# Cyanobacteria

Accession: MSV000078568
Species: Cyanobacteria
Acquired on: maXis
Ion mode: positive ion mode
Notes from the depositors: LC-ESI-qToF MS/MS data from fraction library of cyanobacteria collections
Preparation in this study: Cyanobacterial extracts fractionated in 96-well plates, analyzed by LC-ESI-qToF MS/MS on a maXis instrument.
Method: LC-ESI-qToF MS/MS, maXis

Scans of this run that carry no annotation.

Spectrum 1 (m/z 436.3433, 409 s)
{135.0757, 93%}
{138.9771, 72%}
{178.0909, 100%}
{222.9299, 78%}
{268.1513, 77%}
{270.1425, 77%}
{366.9431, 87%}
{371.1593, 72%}
{372.1682, 80%}
{420.3382, 78%}

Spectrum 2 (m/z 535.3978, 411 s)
{114.0908, 53%}
{161.1378, 70%}
{170.1514, 59%}
{241.1054, 52%}
{463.9081, 63%}
{497.4195, 61%}
{531.7921, 52%}
{532.2871, 52%}
{532.4438, 100%}
{533.3039, 66%}

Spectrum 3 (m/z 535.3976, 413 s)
{121.1029, 44%}
{213.0738, 43%}
{236.0132, 41%}
{270.1066, 41%}
{496.4123, 66%}
{497.4125, 100%}
{516.4242, 49%}
{532.4488, 71%}
{533.4467, 63%}
{533.8271, 51%}

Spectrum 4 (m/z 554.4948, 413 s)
{166.0650, 26%}
{192.1032, 26%}
{281.1562, 33%}
{297.2481, 22%}
{368.8896, 22%}
{407.1603, 26%}
{418.8587, 32%}
{468.3438, 100%}
{469.3471, 62%}
{551.3547, 61%}

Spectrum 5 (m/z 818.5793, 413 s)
{244.0031, 73%}
{289.1597, 66%}
{307.1021, 63%}
{349.2138, 60%}
{390.1964, 85%}
{436.9643, 60%}
{695.3846, 67%}
{760.2965, 57%}
{800.4028, 62%}
{816.4542, 100%}

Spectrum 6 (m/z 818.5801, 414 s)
{155.1032, 41%}
{390.1996, 58%}
{418.8954, 41%}
{429.2480, 47%}
{566.7590, 41%}
{715.4260, 79%}
{716.4388, 42%}
{761.4426, 45%}
{815.5128, 52%}
{816.4491, 100%}

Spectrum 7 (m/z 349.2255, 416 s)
{93.0135, 43%}
{101.0040, 48%}
{133.1081, 41%}
{161.1304, 40%}
{215.0682, 41%}
{249.1398, 49%}
{333.2782, 100%}
{334.2898, 47%}
{347.1442, 48%}
{349.2248, 39%}

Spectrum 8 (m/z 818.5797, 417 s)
{290.1683, 59%}
{376.1837, 49%}
{390.1981, 100%}
{391.2035, 42%}
{695.3470, 38%}
{715.4426, 83%}
{743.4354, 40%}
{761.4510, 43%}
{815.5049, 66%}
{816.4586, 55%}

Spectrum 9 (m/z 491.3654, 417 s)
{169.0481, 73%}
{244.8934, 75%}
{252.9234, 93%}
{288.9195, 85%}
{343.1579, 73%}
{407.8683, 73%}
{451.2754, 100%}
{453.3038, 72%}
{474.4100, 80%}
{489.4256, 65%}

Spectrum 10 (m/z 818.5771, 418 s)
{390.1999, 96%}
{391.2034, 48%}
{678.3465, 33%}
{694.3412, 100%}
{695.3447, 46%}
{715.4387, 60%}
{716.4444, 47%}
{761.4553, 49%}
{815.5109, 39%}
{816.4520, 49%}

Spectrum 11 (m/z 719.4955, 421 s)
{202.0820, 58%}
{270.1536, 35%}
{288.1600, 100%}
{293.1464, 49%}
{449.2462, 49%}
{550.3123, 34%}
{616.3680, 34%}
{617.3896, 40%}
{662.3754, 66%}
{663.3832, 40%}

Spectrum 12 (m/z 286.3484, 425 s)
{113.9702, 18%}
{155.0988, 19%}
{220.9405, 51%}
{228.1992, 19%}
{229.0664, 19%}
{244.0226, 20%}
{265.1371, 23%}
{268.3008, 38%}
{284.2910, 38%}
{284.3310, 100%}

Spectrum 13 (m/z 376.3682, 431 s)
{191.0521, 80%}
{214.9203, 76%}
{226.9448, 94%}
{239.1057, 72%}
{289.2322, 94%}
{300.3175, 76%}
{308.9094, 100%}
{317.8452, 76%}
{319.1378, 78%}
{368.8303, 89%}

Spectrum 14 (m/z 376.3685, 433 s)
{161.1289, 72%}
{281.1180, 69%}
{301.1372, 91%}
{317.2465, 61%}
{333.1339, 100%}
{338.2561, 56%}
{355.7311, 56%}
{374.1848, 64%}
{374.3080, 69%}
{374.3889, 69%}

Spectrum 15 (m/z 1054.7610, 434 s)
{327.9967, 78%}
{358.9734, 76%}
{376.3163, 100%}
{426.9182, 86%}
{610.8026, 100%}
{649.3367, 81%}
{739.5574, 78%}
{795.3327, 86%}
{930.7758, 76%}
{1010.7022, 83%}

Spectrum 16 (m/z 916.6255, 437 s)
{226.9511, 100%}
{231.0956, 60%}
{336.9211, 60%}
{338.1713, 76%}
{360.3351, 79%}
{662.6367, 61%}
{773.8237, 81%}
{795.3874, 80%}
{808.6523, 61%}
{836.2706, 71%}

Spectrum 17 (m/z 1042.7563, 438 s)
{226.9668, 68%}
{277.2377, 66%}
{279.1726, 63%}
{305.2202, 66%}
{362.9158, 100%}
{955.6028, 71%}
{972.1028, 64%}
{984.2880, 82%}
{994.7786, 68%}
{1040.5996, 100%}

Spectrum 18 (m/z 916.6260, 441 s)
{273.0598, 58%}
{390.2056, 74%}
{505.3723, 64%}
{508.2830, 100%}
{549.2946, 91%}
{619.9992, 71%}
{677.9955, 68%}
{778.3975, 71%}
{794.3889, 75%}
{795.3917, 73%}

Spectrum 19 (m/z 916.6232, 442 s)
{173.0147, 70%}
{391.1985, 82%}
{394.2230, 74%}
{442.2578, 71%}
{490.2428, 100%}
{550.2814, 79%}
{694.8234, 77%}
{795.3948, 77%}
{806.7038, 76%}
{858.5501, 71%}

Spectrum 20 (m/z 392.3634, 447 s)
{220.1674, 14%}
{221.1753, 100%}
{236.1629, 21%}
{238.1802, 18%}
{250.1776, 45%}
{264.1917, 15%}
{276.1933, 13%}
{290.2081, 18%}
{374.3039, 31%}
{375.3087, 16%}

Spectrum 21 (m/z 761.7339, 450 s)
{126.0570, 9%}
{150.0886, 9%}
{262.1759, 38%}
{263.1808, 17%}
{288.9268, 10%}
{374.2991, 13%}
{375.3123, 9%}
{392.3132, 100%}
{393.3164, 11%}
{683.3676, 9%}

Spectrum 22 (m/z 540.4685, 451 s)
{141.1006, 19%}
{173.0757, 32%}
{262.1737, 23%}
{298.0074, 20%}
{347.1542, 22%}
{468.3419, 100%}
{469.3473, 32%}
{470.3512, 20%}
{481.2968, 19%}
{537.3320, 26%}

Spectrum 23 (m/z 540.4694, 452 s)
{172.0932, 9%}
{173.0759, 35%}
{199.0991, 9%}
{382.8360, 9%}
{393.7950, 9%}
{437.8945, 9%}
{468.3441, 100%}
{469.3457, 19%}
{473.8118, 9%}
{537.3339, 13%}

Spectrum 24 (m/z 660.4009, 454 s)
{120.0808, 76%}
{142.0863, 100%}
{170.0817, 75%}
{284.1462, 73%}
{315.1865, 35%}
{353.1676, 48%}
{387.1607, 76%}
{586.7837, 53%}
{627.3332, 51%}
{646.8283, 54%}

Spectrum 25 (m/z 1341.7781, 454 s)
{173.1417, 85%}
{540.4391, 87%}
{597.3397, 76%}
{659.2880, 71%}
{679.3227, 65%}
{862.9117, 100%}
{971.9701, 76%}
{993.0009, 69%}
{1179.6823, 85%}
{1195.0270, 74%}

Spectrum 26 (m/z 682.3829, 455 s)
{353.1697, 18%}
{366.1340, 21%}
{531.2748, 25%}
{666.2968, 31%}
{671.3065, 21%}
{671.8110, 29%}
{679.2922, 100%}
{679.7918, 97%}
{680.2933, 73%}
{680.7974, 32%}

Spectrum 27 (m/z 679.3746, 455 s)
{158.9656, 100%}
{374.3089, 93%}
{508.1971, 77%}
{564.2629, 83%}
{627.7881, 63%}
{639.2621, 100%}
{665.2881, 89%}
{671.8127, 89%}
{672.3276, 96%}
{677.4078, 78%}

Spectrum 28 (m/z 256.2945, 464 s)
{102.0925, 65%}
{129.0531, 89%}
{144.1451, 100%}
{149.1327, 81%}
{178.9209, 84%}
{181.0859, 60%}
{189.0848, 58%}
{203.1378, 66%}
{213.1909, 60%}
{213.9204, 61%}

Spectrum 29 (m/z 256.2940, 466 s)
{102.0894, 87%}
{117.1095, 89%}
{134.0902, 91%}
{144.1357, 98%}
{197.1338, 93%}
{215.8899, 93%}
{216.9496, 96%}
{222.1563, 78%}
{222.9875, 100%}

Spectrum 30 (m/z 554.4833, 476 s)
{105.0734, 14%}
{152.0801, 13%}
{305.0814, 15%}
{320.1024, 16%}
{381.3553, 17%}
{468.3423, 100%}
{469.3458, 14%}
{480.8472, 15%}
{551.3495, 37%}
{552.3611, 21%}

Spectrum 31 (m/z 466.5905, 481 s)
{196.1319, 70%}
{327.9391, 73%}
{333.2465, 65%}
{355.8663, 66%}
{422.8828, 65%}
{425.2389, 65%}
{458.1700, 70%}
{463.2694, 68%}
{463.3000, 100%}
{464.3133, 92%}

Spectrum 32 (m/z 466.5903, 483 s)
{129.9879, 72%}
{242.2948, 70%}
{257.1984, 73%}
{415.6756, 100%}
{421.3542, 73%}
{437.7588, 80%}
{451.0092, 72%}
{463.3026, 100%}
{463.7767, 72%}
{464.7959, 82%}

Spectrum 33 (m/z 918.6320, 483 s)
{164.0536, 90%}
{216.9202, 100%}
{217.1958, 98%}
{238.9274, 88%}
{330.9695, 90%}
{401.9449, 90%}
{723.5444, 92%}
{829.6948, 100%}
{871.5220, 90%}
{877.1999, 92%}

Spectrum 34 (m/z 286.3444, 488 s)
{91.0415, 100%}
{113.0011, 71%}
{137.1304, 79%}
{140.1150, 77%}
{143.0342, 91%}
{157.1398, 82%}
{206.9761, 68%}
{220.1796, 73%}
{267.1862, 73%}
{284.3280, 73%}

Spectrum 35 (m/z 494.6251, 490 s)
{226.1960, 52%}
{226.9568, 62%}
{288.9186, 58%}
{341.1573, 68%}
{366.9574, 54%}
{422.2123, 61%}
{424.9110, 65%}
{439.0253, 53%}
{465.8394, 54%}
{492.2545, 100%}

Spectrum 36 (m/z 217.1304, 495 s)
{98.0935, 57%}
{139.0080, 85%}
{185.0114, 72%}
{215.0869, 80%}
{215.1290, 100%}

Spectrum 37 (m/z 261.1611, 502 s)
{63.9053, 32%}
{136.9440, 38%}
{201.9091, 36%}
{208.8813, 38%}
{259.0842, 36%}
{259.1081, 33%}
{259.2784, 100%}

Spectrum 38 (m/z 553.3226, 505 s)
{134.0327, 53%}
{238.9152, 42%}
{285.1122, 50%}
{327.2228, 50%}
{399.2369, 42%}
{420.1992, 52%}
{494.1240, 46%}
{550.6142, 48%}
{551.3091, 43%}
{551.3477, 100%}

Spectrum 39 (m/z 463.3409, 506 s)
{133.0829, 82%}
{160.0843, 80%}
{166.0861, 75%}
{211.8741, 82%}
{227.1728, 80%}
{263.0327, 84%}
{303.2148, 100%}
{327.9359, 77%}
{329.8412, 93%}
{385.2397, 84%}

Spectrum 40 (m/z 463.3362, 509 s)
{280.9044, 63%}
{299.0676, 57%}
{325.8706, 54%}
{335.2986, 54%}
{355.0637, 58%}
{362.9169, 54%}
{427.1616, 60%}
{450.2403, 100%}
{461.1652, 57%}
{461.2378, 60%}

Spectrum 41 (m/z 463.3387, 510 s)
{265.9643, 57%}
{326.6935, 68%}
{330.9222, 62%}
{332.1831, 55%}
{352.8772, 55%}
{363.2198, 62%}
{389.2135, 100%}
{393.2138, 53%}
{424.9189, 59%}
{452.2605, 63%}

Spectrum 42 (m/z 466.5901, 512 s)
{174.0388, 48%}
{218.9147, 46%}
{228.2296, 37%}
{251.1458, 35%}
{265.9613, 38%}
{332.9527, 36%}
{424.1813, 35%}
{428.5200, 36%}
{463.7762, 44%}
{464.2856, 100%}

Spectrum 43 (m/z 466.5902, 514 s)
{160.0539, 62%}
{179.1072, 79%}
{241.1037, 67%}
{263.2616, 77%}
{283.1699, 62%}
{351.8501, 64%}
{433.7751, 62%}
{463.2868, 66%}
{463.7724, 100%}
{464.7914, 71%}

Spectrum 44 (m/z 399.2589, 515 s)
{137.1327, 43%}
{141.0162, 41%}
{188.1314, 43%}
{191.0988, 43%}
{242.2021, 48%}
{243.0637, 47%}
{243.9424, 44%}
{265.9615, 51%}
{371.7494, 53%}
{397.2368, 100%}

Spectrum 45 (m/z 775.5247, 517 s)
{226.9547, 14%}
{345.0092, 6%}
{399.2094, 100%}
{400.2120, 18%}
{401.2063, 8%}
{413.2091, 6%}
{653.4179, 7%}
{771.4890, 6%}
{772.4920, 13%}
{773.4996, 7%}

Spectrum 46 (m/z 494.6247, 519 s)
{144.0712, 76%}
{168.1051, 73%}
{211.8827, 76%}
{213.0719, 90%}
{226.9521, 82%}
{289.9132, 89%}
{362.9220, 71%}
{384.1974, 69%}
{453.2934, 100%}
{492.2974, 69%}

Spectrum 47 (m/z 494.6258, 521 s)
{158.9683, 69%}
{284.2693, 66%}
{288.9192, 95%}
{331.6611, 65%}
{349.9677, 60%}
{350.8953, 60%}
{399.2444, 57%}
{433.2323, 62%}
{437.2355, 100%}
{453.3033, 57%}

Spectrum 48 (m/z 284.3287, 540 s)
{102.0947, 85%}
{109.1029, 64%}
{121.1027, 78%}
{125.1386, 64%}
{144.1403, 100%}
{160.1092, 84%}
{198.2274, 78%}
{221.1902, 80%}
{240.2700, 93%}
{268.2946, 84%}

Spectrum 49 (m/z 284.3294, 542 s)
{116.1038, 58%}
{128.1031, 57%}
{172.1407, 50%}
{181.1582, 52%}
{183.0674, 57%}
{184.8784, 48%}
{191.1810, 100%}
{209.1169, 45%}
{216.9200, 52%}
{229.1291, 69%}

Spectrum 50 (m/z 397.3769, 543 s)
{115.0726, 82%}
{150.0428, 100%}
{181.0483, 59%}
{245.1305, 69%}
{260.9420, 66%}
{326.7077, 62%}
{360.2412, 59%}
{362.6964, 74%}
{394.4359, 61%}
{395.2069, 79%}

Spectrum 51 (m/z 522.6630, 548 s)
{166.9349, 78%}
{176.0622, 66%}
{184.9775, 85%}
{297.2792, 72%}
{320.8576, 84%}
{476.1525, 84%}
{486.4283, 69%}
{489.9939, 69%}
{504.4409, 100%}
{520.5717, 85%}

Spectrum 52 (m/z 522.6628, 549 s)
{226.0395, 60%}
{270.3099, 100%}
{288.9236, 68%}
{340.1680, 62%}
{385.1715, 71%}
{400.0784, 71%}
{414.2957, 64%}
{490.8321, 65%}
{503.3170, 77%}
{506.5438, 61%}

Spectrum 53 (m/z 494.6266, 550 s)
{142.0644, 43%}
{177.1098, 43%}
{226.9527, 47%}
{288.9224, 100%}
{424.3427, 57%}
{455.1352, 86%}
{457.1233, 58%}
{491.3221, 40%}
{492.4518, 45%}
{492.5605, 47%}

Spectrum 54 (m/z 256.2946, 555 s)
{73.9972, 69%}
{112.1099, 67%}
{185.0378, 71%}
{187.8199, 79%}
{189.0873, 69%}
{195.1381, 72%}
{201.1911, 78%}
{221.1397, 86%}
{240.2637, 100%}
{254.2070, 71%}

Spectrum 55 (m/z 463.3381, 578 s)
{139.9892, 90%}
{215.0938, 83%}
{221.1356, 93%}
{242.2776, 76%}
{250.9454, 71%}
{389.2778, 78%}
{393.1899, 100%}
{427.3932, 76%}
{458.1417, 83%}
{461.2048, 93%}

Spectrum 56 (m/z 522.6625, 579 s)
{270.3109, 100%}
{287.1295, 51%}
{360.3600, 46%}
{380.4363, 51%}
{450.1864, 53%}
{478.9261, 49%}
{479.7189, 46%}
{481.5293, 79%}
{520.3233, 55%}
{522.6669, 94%}

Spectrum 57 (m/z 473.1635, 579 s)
{128.1437, 10%}
{133.0865, 8%}
{172.1125, 38%}
{173.1143, 8%}
{441.7697, 10%}
{460.2820, 8%}
{471.1021, 100%}
{471.2236, 8%}
{471.2952, 11%}
{471.3299, 12%}

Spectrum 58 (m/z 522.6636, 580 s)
{183.0555, 45%}
{270.3184, 100%}
{320.8583, 35%}
{383.2125, 45%}
{388.8648, 36%}
{389.8616, 35%}
{425.2485, 35%}
{485.2970, 35%}
{519.8246, 38%}
{520.5733, 65%}

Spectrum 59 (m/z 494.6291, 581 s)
{151.0333, 28%}
{181.9777, 32%}
{226.9522, 100%}
{242.2832, 28%}
{243.2854, 29%}
{362.3499, 28%}
{365.2267, 36%}
{437.2441, 30%}
{492.2959, 31%}
{492.5459, 76%}

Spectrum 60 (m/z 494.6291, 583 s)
{216.0580, 30%}
{226.9509, 100%}
{318.7955, 43%}
{346.8755, 40%}
{356.9069, 31%}
{362.9232, 34%}
{439.2475, 31%}
{491.3291, 33%}
{492.3528, 36%}
{492.5499, 41%}

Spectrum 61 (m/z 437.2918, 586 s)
{141.9828, 100%}
{226.9516, 75%}
{301.2262, 76%}
{305.2698, 95%}
{367.0377, 95%}
{371.1615, 89%}
{398.9943, 91%}
{400.2632, 71%}
{435.2145, 69%}
{435.2507, 76%}

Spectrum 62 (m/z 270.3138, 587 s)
{47.0560, 74%}
{130.1188, 75%}
{135.0029, 72%}
{158.9644, 95%}
{227.1076, 81%}
{252.2704, 100%}
{253.2732, 63%}
{267.9679, 61%}
{268.1960, 61%}

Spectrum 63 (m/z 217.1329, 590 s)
{114.9820, 86%}
{175.0624, 77%}
{215.1264, 100%}

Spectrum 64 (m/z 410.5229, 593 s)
{155.0054, 82%}
{236.1559, 90%}
{237.2457, 86%}
{281.9099, 78%}
{283.1205, 100%}
{330.2392, 100%}
{330.8108, 88%}
{333.2981, 78%}
{343.1342, 78%}
{371.1703, 88%}

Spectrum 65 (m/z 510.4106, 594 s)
{232.1339, 9%}
{276.1731, 8%}
{382.2114, 9%}
{507.3309, 23%}
{507.9306, 9%}
{508.3232, 18%}
{508.3588, 12%}
{508.5469, 100%}
{508.5794, 77%}
{510.4154, 9%}

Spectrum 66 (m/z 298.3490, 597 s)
{113.1332, 75%}
{117.0136, 64%}
{133.0862, 52%}
{151.0961, 58%}
{184.8859, 100%}
{185.8846, 63%}
{283.1708, 64%}
{296.1147, 90%}

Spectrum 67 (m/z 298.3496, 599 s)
{116.1069, 49%}
{177.1165, 48%}
{184.8897, 54%}
{221.2206, 56%}
{259.2741, 52%}
{283.1705, 100%}

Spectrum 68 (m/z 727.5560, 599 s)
{158.9625, 59%}
{184.8982, 52%}
{199.1427, 55%}
{226.9517, 98%}
{277.1854, 53%}
{382.1797, 59%}
{524.8265, 94%}
{541.2679, 53%}
{660.8267, 100%}
{671.6121, 59%}

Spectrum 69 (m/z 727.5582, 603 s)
{133.9818, 75%}
{223.1112, 75%}
{235.1276, 68%}
{244.1586, 69%}
{265.9630, 68%}
{493.1159, 62%}
{523.0418, 87%}
{592.8064, 100%}
{656.3895, 72%}
{685.4228, 79%}

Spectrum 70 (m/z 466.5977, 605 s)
{128.9540, 47%}
{330.1397, 47%}
{360.2287, 44%}
{392.3113, 47%}
{412.4584, 45%}
{446.5132, 50%}
{463.1901, 44%}
{463.2287, 48%}
{463.3034, 100%}
{463.7773, 77%}

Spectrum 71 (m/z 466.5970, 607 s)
{216.0947, 28%}
{233.1254, 28%}
{379.4063, 24%}
{395.6614, 28%}
{425.2788, 44%}
{451.8996, 25%}
{463.2779, 62%}
{463.7747, 100%}
{464.2578, 27%}
{464.3106, 43%}

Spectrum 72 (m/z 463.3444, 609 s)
{192.9437, 52%}
{226.9510, 88%}
{247.2040, 100%}
{258.9054, 53%}
{321.1355, 66%}
{393.2050, 89%}
{414.7745, 63%}
{427.8683, 63%}
{452.2935, 64%}
{460.3060, 66%}

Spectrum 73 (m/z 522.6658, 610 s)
{270.3165, 67%}
{288.9177, 36%}
{320.8643, 39%}
{406.8373, 34%}
{473.3207, 39%}
{474.3224, 40%}
{475.3271, 36%}
{518.3617, 44%}
{520.2858, 34%}
{520.5783, 100%}

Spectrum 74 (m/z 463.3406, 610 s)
{158.9588, 60%}
{191.0686, 85%}
{291.2221, 74%}
{311.2112, 72%}
{337.1587, 62%}
{392.1900, 74%}
{393.2097, 100%}
{398.3495, 80%}
{428.7451, 68%}
{461.2737, 65%}

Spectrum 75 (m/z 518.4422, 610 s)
{252.8745, 19%}
{305.1251, 56%}
{307.8679, 16%}
{361.1952, 64%}
{362.1985, 15%}
{417.2567, 22%}
{451.3821, 16%}
{473.3165, 100%}
{474.3242, 17%}
{485.3197, 19%}

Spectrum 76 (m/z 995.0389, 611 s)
{226.9493, 34%}
{227.9562, 8%}
{328.3208, 8%}
{362.9285, 8%}
{494.5659, 8%}
{495.3035, 9%}
{520.5724, 7%}
{522.5951, 100%}
{523.6024, 34%}
{524.6010, 20%}

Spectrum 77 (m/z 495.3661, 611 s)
{158.9645, 38%}
{191.0905, 11%}
{226.9523, 100%}
{362.9262, 18%}
{395.2100, 11%}
{430.9229, 11%}
{463.2894, 11%}
{492.5498, 18%}
{493.5069, 10%}
{493.5475, 16%}

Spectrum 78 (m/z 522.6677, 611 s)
{213.0835, 70%}
{270.3175, 97%}
{303.3180, 71%}
{306.1349, 96%}
{362.1920, 80%}
{376.0146, 71%}
{451.3748, 100%}
{507.3767, 77%}
{519.3917, 87%}
{520.5753, 69%}

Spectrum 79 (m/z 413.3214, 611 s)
{109.1015, 36%}
{110.1056, 36%}
{173.0874, 37%}
{189.0140, 45%}
{257.2747, 35%}
{371.2377, 36%}
{389.7268, 39%}
{410.4681, 100%}
{411.4720, 49%}
{413.3259, 36%}

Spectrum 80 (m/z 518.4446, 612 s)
{270.3335, 29%}
{305.1281, 63%}
{361.1880, 100%}
{413.2596, 31%}
{417.2549, 38%}
{452.3813, 35%}
{473.3217, 58%}
{474.3179, 62%}
{485.7928, 53%}
{486.3149, 27%}

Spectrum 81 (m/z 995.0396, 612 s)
{226.9515, 21%}
{294.9384, 12%}
{362.9229, 25%}
{430.9130, 15%}
{520.5759, 13%}
{522.5936, 100%}
{523.5994, 37%}
{566.9083, 11%}
{960.3198, 11%}
{991.6152, 17%}

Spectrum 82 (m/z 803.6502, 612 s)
{101.0984, 8%}
{226.9508, 14%}
{301.1372, 14%}
{314.9394, 9%}
{342.1715, 10%}
{411.4826, 12%}
{413.2649, 100%}
{414.2654, 12%}
{469.2925, 9%}
{799.4734, 9%}

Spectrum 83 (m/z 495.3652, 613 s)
{158.9648, 22%}
{226.9503, 100%}
{288.9197, 24%}
{308.1960, 21%}
{360.3389, 24%}
{362.0671, 22%}
{362.9273, 35%}
{492.2899, 22%}
{492.5473, 32%}
{493.3141, 30%}

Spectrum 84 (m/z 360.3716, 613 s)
{149.0215, 30%}
{158.9612, 100%}
{226.9507, 84%}
{239.0626, 34%}
{250.2665, 30%}
{301.1249, 29%}
{304.3134, 30%}
{315.1761, 34%}
{341.2042, 36%}
{343.8520, 31%}

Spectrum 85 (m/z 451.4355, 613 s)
{165.1671, 19%}
{244.9469, 16%}
{246.8065, 16%}
{312.3634, 18%}
{337.8565, 19%}
{366.1297, 21%}
{413.2629, 100%}
{414.2747, 38%}
{448.4755, 17%}
{449.2780, 16%}

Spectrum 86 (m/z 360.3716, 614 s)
{121.0225, 14%}
{150.0265, 17%}
{158.9647, 47%}
{172.0368, 17%}
{215.9046, 23%}
{221.9221, 18%}
{226.9530, 100%}
{302.0824, 15%}
{319.2696, 15%}
{341.1751, 15%}

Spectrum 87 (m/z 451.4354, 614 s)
{162.0545, 38%}
{185.2118, 41%}
{216.9116, 36%}
{228.2327, 42%}
{232.1270, 36%}
{273.0889, 37%}
{284.2759, 36%}
{381.2186, 34%}
{413.2734, 100%}
{414.3326, 41%}

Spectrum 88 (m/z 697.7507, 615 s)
{226.9504, 10%}
{271.0933, 5%}
{292.8748, 7%}
{311.2897, 9%}
{360.3232, 100%}
{361.3276, 31%}
{362.9463, 5%}
{430.9134, 11%}
{695.4140, 6%}
{695.4441, 5%}

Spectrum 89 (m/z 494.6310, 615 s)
{158.9644, 23%}
{226.9518, 100%}
{242.2729, 19%}
{268.9680, 22%}
{270.3162, 40%}
{360.3203, 24%}
{393.2825, 19%}
{455.3070, 20%}
{456.8028, 19%}
{492.5573, 35%}

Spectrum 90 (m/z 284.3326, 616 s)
{95.0807, 32%}
{100.9525, 32%}
{134.0977, 29%}
{163.9573, 26%}
{261.1545, 31%}
{261.8935, 23%}
{265.2510, 28%}
{268.3060, 30%}
{284.3336, 100%}

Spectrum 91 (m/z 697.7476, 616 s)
{158.9649, 11%}
{320.8751, 10%}
{360.3229, 100%}
{361.3263, 22%}
{363.9307, 10%}
{430.9124, 32%}
{498.9025, 15%}
{661.4394, 12%}
{684.5591, 9%}
{695.4201, 11%}

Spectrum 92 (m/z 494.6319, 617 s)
{190.8817, 30%}
{226.9526, 100%}
{242.2845, 42%}
{270.3110, 19%}
{362.9200, 32%}
{430.0439, 22%}
{437.2491, 23%}
{463.7567, 22%}
{492.2924, 24%}
{492.5551, 38%}

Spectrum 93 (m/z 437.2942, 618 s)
{184.8852, 92%}
{252.9116, 100%}
{300.0282, 97%}
{315.1552, 62%}
{321.8642, 71%}
{372.1666, 67%}
{375.1937, 68%}
{412.9083, 62%}
{435.2834, 77%}
{435.3727, 67%}

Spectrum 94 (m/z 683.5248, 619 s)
{173.0730, 66%}
{197.0755, 74%}
{226.9560, 100%}
{317.1577, 78%}
{362.9353, 65%}
{577.3942, 61%}
{613.3474, 86%}
{647.5527, 71%}
{652.3923, 69%}
{680.4090, 71%}

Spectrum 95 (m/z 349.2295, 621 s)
{150.9737, 69%}
{156.1342, 80%}
{218.1766, 69%}
{284.8198, 72%}
{297.1607, 96%}
{324.1950, 100%}
{347.1327, 80%}
{347.2109, 74%}

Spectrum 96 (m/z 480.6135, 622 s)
{188.1044, 64%}
{256.3001, 64%}
{258.2814, 75%}
{301.1599, 56%}
{441.2981, 100%}
{474.8349, 58%}
{475.4638, 56%}
{477.2473, 74%}
{478.1854, 57%}
{478.2386, 74%}

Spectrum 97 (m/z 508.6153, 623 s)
{226.9496, 81%}
{256.2648, 100%}
{282.3101, 78%}
{284.2983, 64%}
{306.8938, 94%}
{437.2582, 52%}
{457.3134, 62%}
{464.5072, 63%}
{467.2989, 64%}
{505.8145, 52%}

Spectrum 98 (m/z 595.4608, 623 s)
{256.9688, 66%}
{286.3195, 58%}
{320.8645, 100%}
{358.2762, 67%}
{456.8390, 60%}
{525.2875, 80%}
{526.2882, 59%}
{527.2885, 69%}
{588.8781, 71%}
{592.4352, 77%}

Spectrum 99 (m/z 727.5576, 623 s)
{226.9545, 100%}
{252.8694, 83%}
{265.9617, 40%}
{379.9146, 47%}
{388.8519, 47%}
{397.2385, 48%}
{408.8750, 43%}
{515.3643, 43%}
{651.9757, 45%}
{725.4620, 73%}

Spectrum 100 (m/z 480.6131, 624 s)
{121.0663, 66%}
{181.0838, 59%}
{229.2800, 59%}
{284.3027, 81%}
{396.2554, 79%}
{413.2641, 58%}
{441.2936, 64%}
{443.2617, 63%}
{457.0580, 74%}
{478.2237, 100%}
